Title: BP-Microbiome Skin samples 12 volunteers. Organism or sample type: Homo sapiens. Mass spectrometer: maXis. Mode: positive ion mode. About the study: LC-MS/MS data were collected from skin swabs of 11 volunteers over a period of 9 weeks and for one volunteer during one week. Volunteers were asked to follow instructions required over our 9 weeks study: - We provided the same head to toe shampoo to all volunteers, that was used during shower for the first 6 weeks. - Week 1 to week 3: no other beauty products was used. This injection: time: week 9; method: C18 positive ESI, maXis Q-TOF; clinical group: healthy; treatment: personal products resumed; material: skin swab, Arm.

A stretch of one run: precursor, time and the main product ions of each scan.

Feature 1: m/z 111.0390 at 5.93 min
# M/Z,Abundance
88.0209,1.000
97.0258,0.771
100.0300,0.630
111.0394,0.599
82.8961,0.094

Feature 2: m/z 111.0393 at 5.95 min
# M/Z,Abundance
88.0217,1.000
90.0072,0.542
99.0144,0.533
97.0246,0.525
79.0222,0.492
96.9913,0.417

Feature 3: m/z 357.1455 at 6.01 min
# M/Z,Abundance
355.1568,1.000
262.9808,0.403
296.2901,0.387
339.1858,0.323
227.1276,0.306
147.1089,0.301
203.1459,0.301
340.3070,0.296
283.0833,0.280
105.0659,0.269
219.1812,0.253
247.1998,0.242
267.1396,0.242
202.1131,0.237
163.0817,0.231
245.2128,0.226
288.2947,0.220
326.2271,0.215
339.9990,0.215
339.2370,0.210
331.4034,0.204
271.1248,0.183

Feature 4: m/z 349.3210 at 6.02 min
# M/Z,Abundance
349.3201,1.000
253.2131,0.457
225.2562,0.152
287.1923,0.118
277.2309,0.116
347.3316,0.116
123.1086,0.114
257.1434,0.107
127.1445,0.104
254.2317,0.104
280.8838,0.100
331.3241,0.088
333.2084,0.088
203.1405,0.083
326.8129,0.083
303.6909,0.078
347.2587,0.078
313.2607,0.076
339.0616,0.071
331.1866,0.064
239.2112,0.045
338.3555,0.036

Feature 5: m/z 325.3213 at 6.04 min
# M/Z,Abundance
325.3199,1.000
281.2920,0.151
153.0683,0.065
147.1839,0.062
129.0593,0.059
188.1370,0.058
94.0749,0.057
307.2489,0.056
219.9033,0.052
249.2831,0.052
163.1455,0.051
231.2328,0.049
211.1687,0.045
308.2707,0.045
307.2768,0.044
251.0406,0.041
282.2951,0.041
259.0598,0.040
290.2596,0.035
304.0342,0.028
183.1480,0.024
309.2173,0.019

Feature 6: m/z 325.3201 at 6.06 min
# M/Z,Abundance
325.3225,1.000
281.2915,0.112
289.2545,0.075
301.1225,0.074
323.2966,0.073
248.2608,0.070
289.2004,0.070
154.0906,0.069
308.2881,0.067
282.2983,0.062
266.9093,0.058
181.1705,0.055
209.1514,0.055
164.1015,0.054
323.1951,0.052
307.2542,0.050
80.9458,0.046
166.2143,0.046
207.1323,0.045
290.2426,0.042
212.1491,0.040
310.2983,0.040

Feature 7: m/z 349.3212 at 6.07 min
# M/Z,Abundance
349.3218,1.000
195.1181,0.349
279.2039,0.320
253.2154,0.309
321.1205,0.297
250.2066,0.292
335.2911,0.292
293.2544,0.251
218.0587,0.240
286.9937,0.240
316.1915,0.234
302.2482,0.171
237.8543,0.034

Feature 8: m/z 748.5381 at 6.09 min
# M/Z,Abundance
748.5383,1.000
89.0628,0.521
207.0636,0.451
140.0727,0.438
462.2608,0.438
745.4171,0.417
109.1144,0.396
297.0829,0.396
133.0878,0.382
189.1280,0.375
432.2684,0.375
547.3040,0.375
644.9646,0.375
307.0711,0.368
653.1539,0.368
279.2305,0.361
357.1450,0.361
519.1987,0.354
371.1668,0.347
541.2933,0.340
562.3531,0.340
175.0186,0.333

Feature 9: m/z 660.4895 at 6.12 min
# M/Z,Abundance
660.4925,1.000
365.1373,0.671
643.4642,0.557
401.1530,0.517
299.1939,0.483
380.2935,0.470
644.4653,0.456
145.1003,0.436
244.2181,0.429
189.1307,0.409
177.1130,0.403
125.0329,0.396
159.0805,0.396
286.9196,0.389
123.0425,0.376
620.2809,0.376
645.4191,0.376
309.2697,0.362
642.8511,0.356
334.2472,0.349
317.1891,0.342
368.1420,0.342

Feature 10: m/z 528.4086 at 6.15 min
# M/Z,Abundance
227.1308,1.000
123.1174,0.985
511.3921,0.957
365.9100,0.929
245.1912,0.914
389.3441,0.900
155.0983,0.886
331.1830,0.857
389.1873,0.829
526.3343,0.829
307.1336,0.814
89.0636,0.800
385.1701,0.800
223.0122,0.786
371.2109,0.786
513.3221,0.786
470.3394,0.771
97.0695,0.743
189.1170,0.728
165.0195,0.714
488.1683,0.714
490.0500,0.714

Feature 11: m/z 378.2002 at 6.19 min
# M/Z,Abundance
297.2394,1.000
298.2424,0.357
297.2781,0.188
336.2162,0.147
312.1991,0.137
207.1408,0.135
358.3331,0.135
299.2420,0.122
123.0381,0.120
177.1262,0.114
120.0836,0.110
89.0572,0.108
298.8431,0.104
291.0186,0.102
337.2814,0.094
374.0583,0.094
107.0806,0.092
308.6930,0.092
378.2029,0.092
358.2127,0.088
316.2798,0.086
362.2460,0.084

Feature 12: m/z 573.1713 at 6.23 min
# M/Z,Abundance
573.1740,1.000
381.0987,0.122
124.0810,0.096
114.1061,0.089
571.3881,0.089
221.1400,0.085
557.3556,0.083
109.0687,0.081
151.1509,0.081
119.0446,0.074
233.0789,0.074
569.3325,0.074
570.1581,0.073
303.2753,0.071
399.1733,0.071
502.2889,0.070
126.9899,0.068
529.2114,0.068
244.2024,0.067
177.1156,0.065
227.1787,0.065
403.1660,0.064

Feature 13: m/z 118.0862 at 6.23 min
# M/Z,Abundance
118.0879,1.000
100.1291,0.032

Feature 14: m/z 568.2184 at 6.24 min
# M/Z,Abundance
149.0625,1.000
341.1010,0.826
566.2999,0.440
485.1906,0.344
239.0421,0.321
558.3624,0.293
262.1499,0.289
347.1883,0.289
277.2110,0.271
193.0885,0.252
309.2765,0.252
553.8293,0.252
190.9118,0.234
259.0659,0.225
140.0704,0.220
337.3361,0.220
443.2024,0.216
445.1967,0.211
375.2588,0.206
404.3044,0.206
480.9917,0.206
433.7657,0.202

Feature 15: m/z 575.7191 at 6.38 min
# M/Z,Abundance
199.1260,1.000
243.1537,0.947
573.2671,0.934
212.1404,0.894
260.1744,0.881
483.2794,0.868
288.1399,0.816
186.1138,0.803
163.1480,0.789
230.1609,0.763
178.1145,0.737
570.3531,0.737
426.8877,0.697
468.3458,0.697
215.1273,0.684
220.0300,0.684
231.0907,0.684
388.7524,0.684
531.6246,0.671
571.6738,0.658
265.1520,0.645
261.2176,0.631

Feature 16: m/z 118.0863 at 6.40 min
# M/Z,Abundance
118.0867,1.000
117.9648,0.290
118.1055,0.224
118.0657,0.168

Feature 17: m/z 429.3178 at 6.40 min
# M/Z,Abundance
429.3133,1.000
309.0599,0.492
289.2072,0.461
114.0934,0.438
231.9285,0.423
273.2011,0.415
316.9342,0.415
377.2989,0.408
411.3380,0.408
371.1613,0.400
177.1157,0.385
235.1701,0.385
427.2820,0.385
256.2008,0.377
203.1717,0.369
357.2690,0.354
286.1524,0.323
183.0538,0.315
333.3065,0.300
427.2121,0.292
386.3104,0.269
309.2871,0.246

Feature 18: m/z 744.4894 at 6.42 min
# M/Z,Abundance
744.4940,1.000
155.0744,0.317
737.4891,0.282
107.0704,0.266
722.4507,0.266
123.0845,0.262
318.2238,0.258
173.0937,0.254
171.0977,0.250
582.3461,0.250
227.2014,0.246
181.1518,0.242
305.9088,0.238
413.2796,0.234
726.4208,0.234
219.1257,0.230
736.4637,0.230
577.7690,0.226
736.9999,0.226
669.5695,0.218
121.0624,0.214
371.2189,0.214

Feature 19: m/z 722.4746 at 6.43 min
# M/Z,Abundance
722.4730,1.000
714.4581,0.990
133.0836,0.853
247.2076,0.794
720.5543,0.686
102.0640,0.676
371.1614,0.676
87.0427,0.637
291.2251,0.618
89.0572,0.598
529.3171,0.598
117.0942,0.579
337.1684,0.579
344.2096,0.559
177.1131,0.549
329.1244,0.549
719.9949,0.549
670.4545,0.539
95.0860,0.520
207.1352,0.520
248.2170,0.520
123.0690,0.510

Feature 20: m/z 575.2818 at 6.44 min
# M/Z,Abundance
575.2796,1.000
471.3318,0.182
456.3413,0.126
170.0627,0.108
243.1210,0.108
171.0623,0.103
237.0731,0.100
248.2107,0.095
455.3355,0.095
269.1322,0.090
419.2538,0.090
232.1254,0.089
439.6526,0.089
495.3808,0.089
569.3328,0.087
247.2033,0.086
343.2144,0.086
457.3334,0.086
123.0359,0.084
221.1431,0.084
407.2720,0.084
496.3350,0.084

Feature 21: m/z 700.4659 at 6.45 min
# M/Z,Abundance
700.4640,1.000
692.4621,0.459
337.2158,0.320
605.4216,0.312
133.0881,0.277
149.1390,0.264
437.2965,0.264
371.1767,0.260
389.1248,0.255
123.1153,0.247
291.2252,0.247
429.7758,0.242
610.3499,0.238
657.4083,0.229
192.1197,0.225
227.1969,0.225
317.6992,0.225
420.1701,0.225
172.0830,0.221
247.2033,0.216
392.3312,0.212
645.2122,0.212

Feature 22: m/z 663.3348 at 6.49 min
# M/Z,Abundance
663.3337,1.000
543.3854,0.153
544.3746,0.100
562.3917,0.068
661.4403,0.052
327.1979,0.050
657.3627,0.048
124.0790,0.047
255.1488,0.047
529.3721,0.047
606.7115,0.047
265.1610,0.046
402.8632,0.045
326.9355,0.044
349.1993,0.044
557.3348,0.043
583.4432,0.043
228.2019,0.042
99.0777,0.040
247.8226,0.040
309.1335,0.040
471.3298,0.040

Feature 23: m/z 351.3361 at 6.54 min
# M/Z,Abundance
351.3376,1.000
349.1344,0.652
349.1797,0.435
289.7146,0.391
274.1746,0.385
326.1666,0.348
298.9430,0.323
349.2734,0.317
253.8675,0.311
274.9553,0.311
251.2107,0.298
299.2352,0.298
228.2036,0.255
269.1159,0.255
183.1453,0.242
195.1820,0.242
227.1971,0.230
307.3186,0.205
176.8962,0.193
297.1515,0.149
335.1856,0.137
236.9049,0.081

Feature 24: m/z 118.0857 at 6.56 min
# M/Z,Abundance
118.0873,1.000
109.0272,0.160

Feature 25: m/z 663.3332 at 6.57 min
# M/Z,Abundance
663.3354,1.000
280.1580,0.504
407.2518,0.466
553.1700,0.466
264.0751,0.450
649.3997,0.450
109.0978,0.435
661.4459,0.435
624.4019,0.427
339.2338,0.420
349.1728,0.420
117.0963,0.412
119.0858,0.412
373.2860,0.412
323.2292,0.405
488.2476,0.397
659.9130,0.389
557.2593,0.374
643.4744,0.374
491.0805,0.366
205.1429,0.359
477.3584,0.359

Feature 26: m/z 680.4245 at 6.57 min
# M/Z,Abundance
678.4789,1.000
600.4713,0.752
133.0846,0.537
177.1168,0.529
195.1069,0.512
328.0756,0.504
537.8209,0.496
550.2004,0.496
177.0469,0.488
473.3277,0.479
334.0836,0.471
337.1025,0.471
212.1288,0.463
678.2181,0.463
485.7996,0.438
327.2084,0.430
613.1522,0.430
680.4201,0.430
171.1156,0.413
483.1568,0.405
643.4055,0.405
169.1927,0.397

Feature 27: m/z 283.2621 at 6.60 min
# M/Z,Abundance
163.1428,1.000
247.2396,1.000
157.1507,0.949
195.1792,0.937
111.0939,0.861
139.1122,0.823
265.2540,0.797
125.0929,0.759
111.0772,0.747
83.0881,0.709
151.1461,0.709
85.0997,0.696
108.0848,0.671
185.1553,0.646
221.2258,0.633
171.1376,0.620
128.0765,0.607
153.1223,0.607
157.1208,0.607
107.0889,0.570
216.8451,0.570
247.0251,0.532

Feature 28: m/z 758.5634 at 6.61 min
# M/Z,Abundance
309.2766,1.000
758.5653,0.580
723.5169,0.343
310.2751,0.337
133.0838,0.262
169.1204,0.184
309.3326,0.173
756.5560,0.170
383.0508,0.164
225.1489,0.159
397.4072,0.159
505.1892,0.159
355.9251,0.153
175.0870,0.148
220.0860,0.142
438.1782,0.142
227.1249,0.139
237.7500,0.139
311.2921,0.136
252.2609,0.134
102.9717,0.131
192.1114,0.131

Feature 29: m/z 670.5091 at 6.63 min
# M/Z,Abundance
309.2818,1.000
670.5089,0.662
635.4814,0.604
310.2779,0.413
668.4358,0.258
184.0715,0.229
215.1769,0.212
311.2793,0.209
221.1342,0.198
135.1156,0.192
177.1147,0.186
585.9303,0.186
470.2018,0.181
604.1677,0.181
667.4381,0.181
637.4808,0.175
327.2856,0.169
283.2778,0.163
611.1015,0.158
479.3412,0.155
379.2515,0.149
600.8788,0.149

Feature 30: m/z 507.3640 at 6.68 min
# M/Z,Abundance
89.0602,1.000
177.1126,0.864
498.8591,0.845
499.3577,0.602
133.0860,0.557
265.1631,0.496
102.0659,0.489
501.3401,0.458
155.0966,0.443
501.8357,0.398
406.2415,0.356
99.1132,0.352
243.1506,0.341
124.0855,0.303
109.0708,0.273
189.0405,0.265
275.1431,0.261
418.2124,0.261
85.1043,0.258
305.1999,0.258
169.2092,0.254
331.1977,0.254

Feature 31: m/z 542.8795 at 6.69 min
# M/Z,Abundance
133.0827,1.000
177.1086,0.902
165.0834,0.516
89.0591,0.444
243.1427,0.431
178.1198,0.425
241.2325,0.425
509.9814,0.412
391.3120,0.405
151.0948,0.392
136.1157,0.386
213.1115,0.386
398.2676,0.379
531.8262,0.379
216.9740,0.373
239.1467,0.373
295.6832,0.359
439.1775,0.359
200.9225,0.340
529.1020,0.333
541.3455,0.333
221.1414,0.327

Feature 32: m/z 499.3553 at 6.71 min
# M/Z,Abundance
133.0860,1.000
155.0996,0.893
177.1117,0.792
497.3625,0.759
499.3603,0.636
265.1649,0.620
295.6831,0.604
485.3649,0.476
465.3090,0.449
89.0599,0.433
311.2024,0.417
175.1002,0.412
287.1756,0.412
406.2513,0.401
186.1137,0.396
221.1375,0.396
169.1927,0.385
291.2303,0.385
243.0173,0.380
359.2007,0.380
258.2508,0.374
406.7484,0.364

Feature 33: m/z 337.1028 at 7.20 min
# M/Z,Abundance
337.1053,1.000
95.0880,0.465
173.9658,0.458
181.1948,0.451
107.9651,0.444
207.0896,0.424
319.2830,0.403
183.0136,0.368
303.2550,0.312
151.0949,0.285
322.3366,0.201
140.0848,0.118
320.2770,0.083

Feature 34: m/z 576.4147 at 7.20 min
# M/Z,Abundance
576.4164,1.000
397.3451,0.273
479.3978,0.257
355.2395,0.247
339.2305,0.234
175.0215,0.230
149.1367,0.227
127.1492,0.201
515.2885,0.188
415.3557,0.185
465.3181,0.185
499.8245,0.182
262.2630,0.179
398.3546,0.179
439.3154,0.169
496.4139,0.169
164.9814,0.162
153.0512,0.156
209.1372,0.149
225.1521,0.149
347.0518,0.149
381.3180,0.149

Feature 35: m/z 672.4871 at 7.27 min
# M/Z,Abundance
672.4956,1.000
603.3005,0.841
133.0876,0.455
191.1098,0.455
426.7522,0.448
383.2183,0.421
447.2800,0.421
451.3125,0.421
426.8836,0.414
589.9070,0.400
579.4762,0.379
557.3112,0.372
385.1510,0.359
462.3509,0.359
377.1060,0.352
590.4210,0.352
670.4443,0.345
155.1041,0.338
310.1969,0.338
321.2381,0.331
589.4343,0.331
199.1429,0.324

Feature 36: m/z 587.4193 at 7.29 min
# M/Z,Abundance
382.2729,1.000
146.0933,0.865
525.3359,0.798
584.4342,0.787
459.3148,0.775
581.8900,0.753
579.4134,0.674
133.0851,0.652
151.1484,0.652
177.1099,0.652
290.2078,0.652
579.9111,0.652
585.4438,0.652
161.1077,0.629
479.3930,0.629
155.1014,0.618
189.1169,0.607
274.1875,0.607
453.1890,0.607
475.1933,0.607
581.3770,0.607
127.1489,0.596

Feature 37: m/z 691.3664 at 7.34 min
# M/Z,Abundance
691.3688,1.000
571.4097,0.506
216.9184,0.378
283.2612,0.378
225.1699,0.359
159.1132,0.353
407.2079,0.353
688.4824,0.346
545.1782,0.340
428.2730,0.327
228.0997,0.314
482.2880,0.314
396.2234,0.301
441.2380,0.301
215.1361,0.295
435.2082,0.295
689.4156,0.295
591.3660,0.289
595.9917,0.289
673.4434,0.289
228.1298,0.282
483.1440,0.282

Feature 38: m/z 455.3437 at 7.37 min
# M/Z,Abundance
447.3264,1.000
177.1134,0.896
133.0863,0.719
89.0604,0.641
340.2043,0.542
285.2756,0.495
166.0888,0.443
449.3112,0.443
85.1007,0.438
308.2185,0.380
156.1035,0.370
349.2207,0.365
124.0812,0.354
97.1010,0.344
199.1218,0.344
348.7261,0.328
455.3466,0.328
189.0434,0.323
201.1312,0.323
221.1302,0.318
134.0902,0.307
266.1728,0.307

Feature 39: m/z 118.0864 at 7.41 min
# M/Z,Abundance
118.0876,1.000
114.9593,0.368

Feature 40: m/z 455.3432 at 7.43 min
# M/Z,Abundance
133.0843,1.000
340.2179,0.917
446.8311,0.745
447.8391,0.644
447.3343,0.535
113.0997,0.503
201.1761,0.465
331.2591,0.458
166.0912,0.433
193.1045,0.427
135.1040,0.414
320.1913,0.414
89.0600,0.408
232.1253,0.408
449.4560,0.408
126.0776,0.401
241.9802,0.401
231.1330,0.376
240.1838,0.376
452.3384,0.376
177.1170,0.369
221.1354,0.369

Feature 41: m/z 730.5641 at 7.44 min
# M/Z,Abundance
730.5604,1.000
299.1938,0.384
115.1106,0.250
118.1160,0.250
727.6962,0.235
258.2540,0.217
281.2404,0.214
275.1761,0.203
174.1597,0.199
337.2814,0.199
223.1994,0.196
479.3279,0.196
662.3205,0.192
227.1339,0.188
283.2075,0.188
364.1972,0.188
153.0608,0.181
313.8662,0.181
243.1443,0.174
308.2636,0.167
477.3323,0.167
117.0910,0.156

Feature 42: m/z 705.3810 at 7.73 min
# M/Z,Abundance
705.3793,1.000
226.9723,0.177
175.0976,0.172
703.5151,0.167
612.8474,0.160
163.0769,0.143
362.2425,0.134
586.4550,0.134
658.1936,0.134
449.7428,0.126
426.3376,0.122
265.0970,0.115
465.2278,0.115
261.1341,0.110
365.7697,0.110
585.4352,0.110
369.2987,0.105
664.4969,0.105
702.5475,0.105
347.2035,0.103
605.4438,0.103
283.1407,0.100

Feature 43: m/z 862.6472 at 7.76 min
# M/Z,Abundance
862.6509,1.000
133.0837,0.259
759.0062,0.247
226.9514,0.243
283.1743,0.224
501.2299,0.220
610.7040,0.220
860.5895,0.220
524.3940,0.216
455.9065,0.204
467.3529,0.204
173.1487,0.200
454.7781,0.196
563.3536,0.196
177.1105,0.188
309.2000,0.188
561.3406,0.188
418.1274,0.184
497.2856,0.184
822.4623,0.184
795.4258,0.180
796.0483,0.177

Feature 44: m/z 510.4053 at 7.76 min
# M/Z,Abundance
493.4087,1.000
465.3815,0.387
309.2709,0.371
287.2129,0.320
289.2345,0.320
382.3240,0.314
387.6638,0.314
295.1880,0.304
301.2884,0.304
441.1965,0.294
215.1333,0.289
313.2611,0.289
445.3106,0.289
123.0405,0.283
397.2650,0.283
455.8470,0.283
349.1622,0.278
177.0894,0.273
235.9208,0.268
325.2627,0.268
438.2951,0.263
494.5541,0.263

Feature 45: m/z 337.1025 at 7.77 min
# M/Z,Abundance
337.1049,1.000
291.0901,0.343
135.0002,0.337
265.0648,0.284
335.1749,0.254
184.8847,0.219
234.0315,0.189
319.2888,0.189
196.1053,0.183
321.3239,0.142
169.7959,0.035

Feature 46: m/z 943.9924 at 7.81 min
# M/Z,Abundance
157.1186,1.000
943.9907,0.980
700.5262,0.690
898.8538,0.580
941.5148,0.550
117.0900,0.540
512.8143,0.530
576.8096,0.520
255.2366,0.500
862.6614,0.500
592.7838,0.480
652.3321,0.480
719.4197,0.460
296.9737,0.450
624.6811,0.450
184.1071,0.430
749.4307,0.430
726.0840,0.420
404.9330,0.410
811.5304,0.400
605.6401,0.390
852.0212,0.390

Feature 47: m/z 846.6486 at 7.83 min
# M/Z,Abundance
846.6512,1.000
117.0921,0.386
173.1514,0.347
395.2824,0.198
598.3821,0.198
233.1686,0.192
303.7710,0.188
291.2191,0.182
399.7492,0.182
689.6196,0.182
655.9793,0.175
123.0802,0.172
401.2291,0.166
507.2964,0.166
751.5380,0.166
115.1108,0.162
762.2574,0.159
347.7929,0.153
341.1995,0.149
708.5887,0.149
267.1695,0.143
402.7556,0.143

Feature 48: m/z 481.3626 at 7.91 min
# M/Z,Abundance
481.3667,1.000
479.3475,0.667
242.8501,0.338
208.1121,0.324
444.3168,0.314
284.1754,0.305
465.3951,0.300
207.2068,0.291
261.1566,0.291
232.1316,0.286
448.3697,0.276
410.2745,0.271
87.0429,0.262
293.0605,0.262
353.3124,0.262
191.1044,0.248
447.3516,0.224
148.9522,0.214
184.0692,0.214
308.9169,0.209
462.3467,0.209
464.4050,0.205

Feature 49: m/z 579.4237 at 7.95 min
# M/Z,Abundance
115.0725,1.000
283.2583,1.000
111.1151,0.969
543.4057,0.954
184.8903,0.938
422.3865,0.908
519.3267,0.892
124.1102,0.861
301.2102,0.861
576.3471,0.861
320.2881,0.846
521.5761,0.846
430.3291,0.800
450.2918,0.785
458.7851,0.785
255.2699,0.754
570.9146,0.754
129.0821,0.738
323.1406,0.723
545.1124,0.708
571.4182,0.708
205.1263,0.677

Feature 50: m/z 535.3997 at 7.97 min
# M/Z,Abundance
417.2406,1.000
526.8805,0.917
119.1165,0.568
529.3596,0.530
276.1668,0.500
436.4081,0.500
298.2462,0.492
146.0936,0.462
149.0179,0.462
527.3902,0.455
225.2627,0.447
322.7404,0.447
381.2824,0.432
400.8115,0.432
333.2346,0.424
385.7995,0.424
406.2403,0.424
488.7276,0.424
527.8825,0.424
517.2312,0.417
392.3831,0.402
527.8928,0.394

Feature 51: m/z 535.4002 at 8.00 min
# M/Z,Abundance
115.0724,1.000
527.3821,0.588
334.7821,0.526
125.0331,0.500
389.2548,0.491
413.0781,0.491
535.3932,0.474
221.1375,0.456
328.2202,0.456
489.1223,0.456
281.2443,0.447
268.9402,0.438
240.0856,0.430
308.2816,0.430
291.2192,0.412
311.1538,0.412
464.3882,0.412
527.8643,0.412
140.0707,0.395
149.0057,0.395
533.1343,0.377
151.9784,0.368

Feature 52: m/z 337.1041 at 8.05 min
# M/Z,Abundance
337.1068,1.000
107.9630,0.361
335.2077,0.350
89.0611,0.306
104.9948,0.279
159.1158,0.279
171.1378,0.268
184.8901,0.219
335.1822,0.169
335.2914,0.169
249.1640,0.076

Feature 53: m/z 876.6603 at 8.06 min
# M/Z,Abundance
876.6556,1.000
89.0588,0.292
133.0880,0.213
314.3036,0.141
842.5952,0.133
113.1358,0.129
133.1060,0.127
107.0849,0.126
161.1207,0.120
175.1215,0.115
686.1841,0.112
749.5016,0.112
118.0924,0.108
140.0684,0.106
475.0947,0.105
295.9469,0.103
300.2061,0.099
468.3851,0.099
303.8197,0.094
496.8205,0.094
679.4520,0.091
717.5229,0.089

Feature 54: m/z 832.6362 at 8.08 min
# M/Z,Abundance
832.6307,1.000
89.0593,0.253
133.0869,0.237
127.1470,0.144
225.2596,0.141
97.1007,0.134
134.0872,0.134
150.1118,0.134
481.3721,0.134
117.0900,0.130
299.0430,0.130
639.1528,0.128
96.0890,0.125
321.2705,0.125
205.0721,0.123
177.1130,0.121
761.4675,0.118
175.0925,0.114
173.1593,0.109
310.1482,0.109
219.1201,0.107
290.2260,0.105

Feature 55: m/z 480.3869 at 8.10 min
# M/Z,Abundance
133.0869,1.000
435.3684,0.630
89.0630,0.563
267.1501,0.529
205.1119,0.504
240.1491,0.504
195.1211,0.487
107.9693,0.462
114.1382,0.445
418.8962,0.437
171.0053,0.428
443.3832,0.428
433.3402,0.420
184.8929,0.412
463.3735,0.395
449.7011,0.370
473.2895,0.370
147.1117,0.361
239.1501,0.353
439.3072,0.353
155.1835,0.344
226.0390,0.344

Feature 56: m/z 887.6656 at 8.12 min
# M/Z,Abundance
115.1127,1.000
173.1534,0.715
231.1933,0.541
117.1072,0.407
231.1423,0.395
140.0660,0.355
524.3850,0.355
241.0166,0.343
82.9541,0.337
501.8131,0.337
868.4687,0.337
366.2948,0.326
609.3832,0.326
284.2592,0.320
233.1734,0.314
116.1175,0.302
152.0078,0.297
751.5762,0.291
117.0911,0.285
155.1116,0.279
175.1346,0.273
174.1730,0.262

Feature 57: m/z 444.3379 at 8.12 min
# M/Z,Abundance
442.3184,1.000
381.3956,0.684
123.1110,0.615
174.1363,0.581
109.1021,0.564
225.2208,0.521
147.0658,0.496
173.1514,0.496
264.9322,0.479
155.0992,0.470
153.1225,0.453
181.1226,0.453
175.1319,0.444
140.0707,0.419
442.0488,0.419
97.1069,0.410
280.2382,0.410
251.1857,0.402
117.0913,0.393
135.1042,0.367
433.7913,0.367
149.0954,0.342

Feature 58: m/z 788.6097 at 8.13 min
# M/Z,Abundance
788.6041,1.000
133.0863,0.260
243.1756,0.206
177.1095,0.193
718.6627,0.188
611.3036,0.171
364.0876,0.150
369.2722,0.148
221.1344,0.145
300.2990,0.145
127.1469,0.142
125.1331,0.140
205.0521,0.137
269.2825,0.135
297.0627,0.135
313.3140,0.135
713.8000,0.135
776.3616,0.135
155.1841,0.132
463.3819,0.130
770.6890,0.130
707.4780,0.127

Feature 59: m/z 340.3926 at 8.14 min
# M/Z,Abundance
340.3940,1.000
282.2752,0.131
90.9773,0.127
207.0238,0.127
291.6807,0.117
301.2057,0.087
321.0923,0.086
227.8868,0.080
272.8138,0.078
277.2247,0.074
323.3225,0.072
337.0775,0.026
277.1122,0.012

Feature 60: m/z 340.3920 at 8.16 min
# M/Z,Abundance
340.3948,1.000
184.0180,0.094
90.9754,0.087
247.0316,0.081
338.3450,0.081
296.2888,0.078
255.9147,0.075
302.6771,0.075
330.7458,0.067
307.8347,0.066
245.1604,0.062
303.3692,0.061
227.7877,0.059
338.8900,0.049
233.8734,0.044
338.7619,0.037
131.9206,0.009
